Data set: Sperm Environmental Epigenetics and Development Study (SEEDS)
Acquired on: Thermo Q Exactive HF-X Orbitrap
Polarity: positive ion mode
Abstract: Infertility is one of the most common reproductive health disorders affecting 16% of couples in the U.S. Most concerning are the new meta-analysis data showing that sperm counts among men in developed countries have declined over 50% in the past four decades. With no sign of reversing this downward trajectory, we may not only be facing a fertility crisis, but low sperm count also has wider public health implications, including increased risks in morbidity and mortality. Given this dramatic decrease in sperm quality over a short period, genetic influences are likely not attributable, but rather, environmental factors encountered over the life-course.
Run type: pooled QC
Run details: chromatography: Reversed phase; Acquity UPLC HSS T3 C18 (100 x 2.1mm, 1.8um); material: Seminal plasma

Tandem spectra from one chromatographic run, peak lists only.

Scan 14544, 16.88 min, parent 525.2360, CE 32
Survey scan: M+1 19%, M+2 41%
105.034, 46
145.016, 6
157.017, 5
159.032, 6
168.979, 5
184.073, 8
196.974, 16
212.969, 5
222.954, 18
224.969, 19
240.963, 15
242.980, 17
249.041, 8
250.945, 7
263.058, 8
268.959, 100
286.970, 29
300.985, 6
375.182, 5
381.085, 27
399.091, 6
493.208, 7

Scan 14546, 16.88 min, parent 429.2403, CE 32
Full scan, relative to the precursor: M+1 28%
80.949, 18
143.940, 14
149.048, 14
155.032, 27
167.055, 14
173.043, 62
184.075, 29
285.168, 25
359.030, 35
397.290, 100

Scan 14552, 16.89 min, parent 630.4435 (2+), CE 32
93.070, 9
95.085, 10
107.085, 7
109.100, 6
121.102, 6
125.000, 5
184.074, 84
259.004, 5
262.254, 8
264.268, 24
318.177, 5
390.379, 15
392.393, 7
425.804, 9
426.299, 24
426.801, 35
427.299, 22
435.309, 38
435.807, 43
436.307, 15
612.610, 100
613.608, 26

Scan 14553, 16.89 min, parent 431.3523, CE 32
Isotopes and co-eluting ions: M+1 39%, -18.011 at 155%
152.044, 38
164.086, 40
165.091, 100
312.297, 51
353.319, 33

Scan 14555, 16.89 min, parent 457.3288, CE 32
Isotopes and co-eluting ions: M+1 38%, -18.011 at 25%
98.860, 1
167.904, 1
302.824, 1
439.327, 1
457.332, 100

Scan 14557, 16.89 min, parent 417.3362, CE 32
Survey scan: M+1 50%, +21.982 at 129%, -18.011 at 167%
91.054, 83
95.085, 61
129.038, 40
155.811, 46
216.861, 54
225.132, 51
399.319, 100

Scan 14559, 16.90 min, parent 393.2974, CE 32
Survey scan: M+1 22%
281.173, 3
393.298, 100

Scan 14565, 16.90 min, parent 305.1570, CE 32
51.940, 5
67.935, 8
84.938, 2
102.948, 2
201.867, 9
202.873, 22
203.879, 6
216.892, 3
217.860, 2
218.869, 28
219.874, 10
220.884, 34
220.934, 2
221.884, 3
230.867, 3
232.883, 2
234.900, 5
242.907, 5
276.852, 2
277.854, 2
290.962, 9
305.158, 100

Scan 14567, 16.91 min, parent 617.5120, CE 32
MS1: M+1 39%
57.070, 1
184.077, 1
337.235, 4
339.257, 1
617.506, 100

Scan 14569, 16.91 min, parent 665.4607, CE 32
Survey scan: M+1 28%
64.962, 5
184.073, 9
353.231, 9
409.222, 6
609.386, 5
646.576, 5
665.470, 100

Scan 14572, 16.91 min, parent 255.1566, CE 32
76.933, 33
79.945, 23
80.948, 100
84.960, 35
87.081, 72
98.984, 38
166.947, 27
196.957, 48
209.014, 26
212.882, 36
213.902, 22
223.094, 48
227.024, 35
230.887, 27
241.038, 74
241.996, 28

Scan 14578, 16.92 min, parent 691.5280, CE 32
86.096, 9
125.001, 7
176.038, 4
184.074, 77
374.804, 4
691.532, 100

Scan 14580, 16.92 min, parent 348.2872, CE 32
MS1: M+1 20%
87.066, 1
146.016, 1
216.884, 1
272.982, 2
302.944, 1
348.287, 100

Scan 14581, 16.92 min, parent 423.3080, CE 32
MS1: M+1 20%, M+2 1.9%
80.948, 1
184.071, 1
391.196, 2
423.311, 100

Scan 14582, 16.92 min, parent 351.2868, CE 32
51.940, 9
67.935, 11
80.948, 12
84.937, 11
201.866, 17
202.873, 94
203.877, 19
216.889, 14
218.868, 83
219.873, 18
220.884, 69
221.884, 9
230.869, 15
258.863, 11
274.978, 17
286.933, 16
304.942, 89
305.945, 13
322.955, 100
323.952, 16
340.963, 11
351.292, 89

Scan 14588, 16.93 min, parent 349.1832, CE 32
80.947, 1
93.961, 1
139.016, 2
196.974, 1
200.879, 3
216.874, 2
218.888, 3
268.902, 1
272.981, 8
302.947, 2
320.957, 3
349.184, 100

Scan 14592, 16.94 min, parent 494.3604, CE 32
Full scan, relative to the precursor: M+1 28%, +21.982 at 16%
78.894, 15
80.948, 20
117.016, 16
269.958, 63
302.812, 21
322.344, 80
340.358, 40
476.357, 21
494.354, 100

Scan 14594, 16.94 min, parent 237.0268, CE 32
71.049, 7
73.047, 18
76.933, 4
82.944, 6
89.041, 4
90.976, 4
91.056, 6
94.943, 4
106.944, 18
107.053, 10
108.960, 33
150.989, 5
160.975, 4
161.010, 5
191.022, 9
205.003, 4
207.030, 8
207.068, 19
209.031, 5
222.951, 7
223.064, 100
225.078, 7

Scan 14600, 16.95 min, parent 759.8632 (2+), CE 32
125.000, 5
184.073, 100
185.077, 8
439.915, 10
596.894, 3
598.891, 25
599.893, 9
600.888, 4
757.869, 6

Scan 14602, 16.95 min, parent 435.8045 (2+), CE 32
86.097, 13
125.000, 5
184.074, 100
185.077, 5
251.124, 6
259.001, 9
262.253, 7
318.171, 4
426.302, 13
426.800, 44
427.302, 19
435.810, 10

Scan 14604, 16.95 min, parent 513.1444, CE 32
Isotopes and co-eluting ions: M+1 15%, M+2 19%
57.012, 4
57.070, 1
80.948, 2
81.070, 2
90.977, 1
97.100, 2
125.097, 2
207.205, 1
275.130, 1
418.272, 1
513.145, 100

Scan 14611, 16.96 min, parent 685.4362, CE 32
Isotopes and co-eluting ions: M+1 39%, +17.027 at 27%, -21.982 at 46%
86.097, 2
184.073, 8
302.797, 3
316.210, 1
670.421, 1
685.436, 100

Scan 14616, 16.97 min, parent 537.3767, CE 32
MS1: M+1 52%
59.711, 2
225.110, 3
537.372, 100

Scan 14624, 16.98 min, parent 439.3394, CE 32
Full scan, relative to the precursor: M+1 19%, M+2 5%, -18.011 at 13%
57.070, 1
80.947, 1
109.841, 1
184.074, 1
332.016, 1
439.340, 100

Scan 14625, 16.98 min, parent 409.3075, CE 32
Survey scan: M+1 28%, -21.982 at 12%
80.948, 100
195.997, 64
313.163, 91

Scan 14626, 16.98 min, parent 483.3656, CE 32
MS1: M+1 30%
53.701, 100

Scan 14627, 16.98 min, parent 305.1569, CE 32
51.940, 4
67.935, 7
84.937, 2
102.948, 2
200.858, 2
201.866, 8
202.873, 21
203.880, 6
216.890, 3
217.862, 2
218.868, 26
219.875, 9
220.884, 32
221.886, 3
230.869, 2
232.883, 2
234.899, 5
242.905, 4
276.854, 2
277.852, 2
290.963, 9
305.158, 100

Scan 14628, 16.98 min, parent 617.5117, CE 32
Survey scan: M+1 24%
72.933, 1
81.071, 1
137.093, 1
188.084, 1
250.254, 9
251.256, 1
264.157, 1
264.270, 4
313.273, 1
337.241, 4
434.721, 2
612.859, 2
617.505, 100

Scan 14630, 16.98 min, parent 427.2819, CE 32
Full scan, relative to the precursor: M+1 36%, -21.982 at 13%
184.073, 100
215.191, 31
301.141, 71
315.155, 68

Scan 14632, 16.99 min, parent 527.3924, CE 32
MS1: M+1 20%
80.948, 2
218.786, 1
233.739, 1
318.044, 1
334.194, 1
527.393, 100

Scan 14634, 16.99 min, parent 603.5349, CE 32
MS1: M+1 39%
55.055, 14
57.070, 7
67.055, 25
69.070, 26
71.086, 4
79.054, 9
81.070, 31
83.086, 28
93.070, 12
95.086, 37
97.101, 19
107.086, 9
109.101, 22
111.117, 10
121.101, 21
123.117, 7
135.117, 17
149.133, 9
163.150, 3
247.242, 6
265.253, 18
603.540, 100

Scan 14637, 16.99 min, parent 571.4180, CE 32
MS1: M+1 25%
53.125, 2
61.118, 2
77.593, 2
571.416, 100

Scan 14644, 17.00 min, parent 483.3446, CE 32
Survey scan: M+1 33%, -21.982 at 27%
97.102, 1
120.847, 1
329.244, 1
483.348, 100

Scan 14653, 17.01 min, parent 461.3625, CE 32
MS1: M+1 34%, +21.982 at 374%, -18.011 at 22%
80.948, 24
95.084, 33
109.102, 33
173.097, 27
242.163, 34
383.330, 87
419.291, 29
425.351, 100

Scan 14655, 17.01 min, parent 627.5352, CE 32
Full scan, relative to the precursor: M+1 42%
57.070, 40
67.054, 23
71.086, 32
79.054, 17
81.070, 35
83.086, 16
85.101, 19
91.054, 31
93.070, 16
95.086, 43
97.101, 16
105.070, 28
109.101, 26
117.070, 13
119.086, 27
131.086, 19
133.101, 18
203.180, 17
269.226, 21
287.239, 13
341.305, 100
627.544, 93

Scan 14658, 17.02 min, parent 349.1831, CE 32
109.100, 1
113.867, 1
139.015, 2
200.878, 3
216.872, 2
218.888, 3
272.980, 9
302.947, 2
320.960, 4
349.183, 100

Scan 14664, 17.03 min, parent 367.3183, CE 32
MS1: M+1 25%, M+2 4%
80.948, 29
109.102, 32
220.871, 26
237.883, 27
320.925, 42
335.173, 46
338.935, 100

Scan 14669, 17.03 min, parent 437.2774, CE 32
158.996, 29
170.994, 25
173.010, 25
174.989, 18
184.071, 55
189.004, 25
276.693, 14
295.360, 14
339.105, 16
340.795, 14
341.198, 100
359.209, 99
377.212, 34
427.797, 15

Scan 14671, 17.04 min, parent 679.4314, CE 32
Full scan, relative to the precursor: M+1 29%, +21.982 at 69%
57.070, 7
190.004, 4
249.013, 3
305.074, 3
340.181, 19
341.182, 8
343.055, 25
399.117, 22
455.181, 27
511.244, 100
567.306, 12

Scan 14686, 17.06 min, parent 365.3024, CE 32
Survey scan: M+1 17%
51.940, 2
80.947, 3
81.070, 2
138.055, 3
200.859, 2
201.862, 2
202.874, 12
203.054, 2
203.879, 3
218.868, 30
219.871, 4
220.884, 10
230.866, 3
232.884, 2
234.899, 2
318.921, 12
319.927, 2
333.161, 2
336.932, 48
337.932, 8
350.947, 2
365.303, 100

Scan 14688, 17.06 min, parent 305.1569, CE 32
51.940, 5
67.935, 7
68.943, 1
84.938, 3
102.948, 2
184.863, 2
201.865, 10
202.873, 21
203.881, 7
216.891, 3
217.861, 2
218.868, 28
219.875, 10
220.884, 33
221.884, 3
230.868, 2
232.884, 3
234.901, 6
242.904, 5
276.854, 2
290.963, 9
305.158, 100

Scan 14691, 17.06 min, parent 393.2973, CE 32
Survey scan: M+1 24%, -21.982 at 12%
57.069, 1
109.101, 3
158.011, 3
170.010, 2
174.007, 3
184.027, 3
188.022, 3
198.043, 3
240.090, 2
281.173, 2
302.811, 2
349.406, 2
393.302, 100

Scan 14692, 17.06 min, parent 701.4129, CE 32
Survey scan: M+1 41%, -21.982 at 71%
77.929, 3
77.940, 1
80.948, 7
140.984, 2
157.015, 1
170.995, 2
174.992, 1
184.073, 5
185.011, 2
189.007, 2
197.011, 1
251.058, 1
311.299, 1
339.290, 1
341.305, 2
359.165, 4
360.170, 4
361.170, 3
363.184, 3
549.311, 1
643.517, 2
701.413, 100

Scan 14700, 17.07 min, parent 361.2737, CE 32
361.327, 100

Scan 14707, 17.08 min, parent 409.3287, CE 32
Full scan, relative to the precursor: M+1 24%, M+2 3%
409.074, 1
409.329, 100

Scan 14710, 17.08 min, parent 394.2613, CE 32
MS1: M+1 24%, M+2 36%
155.996, 40
158.011, 55
167.037, 18
170.011, 97
172.027, 38
174.006, 68
181.052, 17
184.028, 100
186.043, 20
188.022, 57
195.067, 13
198.043, 61
202.037, 23
209.083, 14
212.058, 29
226.072, 14
240.089, 25
254.105, 29
282.135, 21
296.152, 26
310.167, 16
394.260, 79

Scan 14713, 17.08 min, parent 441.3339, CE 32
171.008, 1
185.025, 1
189.020, 1
315.157, 1
395.262, 2
413.270, 3
441.332, 100

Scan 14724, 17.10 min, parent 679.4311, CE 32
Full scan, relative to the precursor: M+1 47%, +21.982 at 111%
57.070, 7
343.055, 25
399.118, 23
455.180, 27
511.243, 100
567.307, 15

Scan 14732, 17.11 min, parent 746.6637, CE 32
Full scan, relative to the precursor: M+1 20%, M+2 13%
86.097, 13
87.064, 9
184.073, 100
215.796, 9
251.210, 9
302.787, 13
360.325, 17
361.001, 10
409.326, 36
486.019, 9

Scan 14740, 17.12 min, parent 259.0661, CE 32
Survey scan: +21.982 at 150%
58.065, 3
67.935, 3
167.019, 9
170.120, 4
183.014, 6
185.030, 31
197.031, 14
201.023, 8
201.866, 7
213.026, 4
215.040, 100
218.868, 12
219.876, 14
227.052, 8
231.034, 5
245.051, 98
245.109, 4

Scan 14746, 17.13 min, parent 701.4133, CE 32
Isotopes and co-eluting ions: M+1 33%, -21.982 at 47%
70.965, 1
77.929, 3
77.940, 2
80.948, 9
184.073, 5
643.523, 2
701.412, 100

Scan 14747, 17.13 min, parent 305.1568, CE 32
51.940, 5
67.935, 8
84.937, 2
102.948, 2
184.864, 1
201.865, 8
202.873, 22
203.881, 7
216.891, 3
217.859, 2
218.868, 26
219.875, 10
220.884, 33
221.885, 4
230.867, 3
232.882, 2
234.901, 5
236.878, 1
242.905, 5
277.851, 2
290.962, 9
305.158, 100

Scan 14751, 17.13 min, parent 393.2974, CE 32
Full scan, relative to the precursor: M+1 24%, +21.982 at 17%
80.948, 3
266.976, 3
313.023, 2
393.302, 100

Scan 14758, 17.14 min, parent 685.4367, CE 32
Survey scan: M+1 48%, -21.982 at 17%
89.060, 1
107.016, 1
172.045, 1
184.076, 1
302.781, 1
685.434, 100

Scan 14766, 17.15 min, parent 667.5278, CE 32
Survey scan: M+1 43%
71.086, 1
95.085, 1
140.142, 1
166.869, 1
166.895, 1
184.075, 1
327.230, 2
341.306, 2
383.259, 1
667.528, 100

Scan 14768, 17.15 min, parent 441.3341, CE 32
171.006, 22
189.015, 13
315.156, 100

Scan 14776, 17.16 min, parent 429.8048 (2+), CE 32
73.047, 9
86.097, 15
93.318, 8
184.074, 100
259.001, 19
293.152, 16
302.699, 9
311.293, 51
359.029, 18
360.029, 13
420.295, 25
420.799, 28
421.302, 15
456.315, 10

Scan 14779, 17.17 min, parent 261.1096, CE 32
67.935, 24
84.938, 20
202.869, 43
217.038, 46
218.868, 28
219.876, 28
220.879, 100
247.052, 48

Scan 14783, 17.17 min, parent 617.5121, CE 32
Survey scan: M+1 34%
57.070, 5
71.086, 7
89.060, 15
97.101, 5
121.152, 5
133.085, 6
262.252, 5
302.782, 6
306.989, 5
337.238, 6
464.034, 6
617.519, 100

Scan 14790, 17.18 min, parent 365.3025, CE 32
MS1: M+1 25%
80.948, 4
90.976, 3
95.085, 3
138.056, 4
184.073, 20
200.860, 6
201.866, 4
202.874, 27
203.877, 5
218.868, 57
219.872, 10
220.884, 26
232.885, 4
318.921, 20
319.921, 4
336.932, 100
337.932, 16
355.723, 5
356.725, 9
365.303, 97

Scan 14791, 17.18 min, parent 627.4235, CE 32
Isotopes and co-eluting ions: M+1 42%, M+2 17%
71.085, 4
85.101, 5
95.085, 6
97.100, 4
107.085, 4
109.101, 5
147.115, 4
154.077, 3
156.869, 5
211.051, 4
211.094, 100
341.305, 4
457.324, 11
565.247, 6
565.423, 87

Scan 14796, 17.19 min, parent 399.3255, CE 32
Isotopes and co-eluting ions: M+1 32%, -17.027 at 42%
57.071, 64
57.972, 38
65.985, 41
71.086, 55
95.086, 97
105.036, 43
105.071, 42
107.087, 52
109.102, 68
113.965, 42
147.118, 87
199.151, 42
201.126, 44
353.319, 100
381.317, 88

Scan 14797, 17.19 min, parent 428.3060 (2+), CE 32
71.086, 12
86.097, 16
95.085, 10
104.107, 13
184.074, 33
256.005, 34
264.267, 13
269.958, 25
302.775, 12
395.411, 11
418.805, 12
419.302, 100
419.803, 25
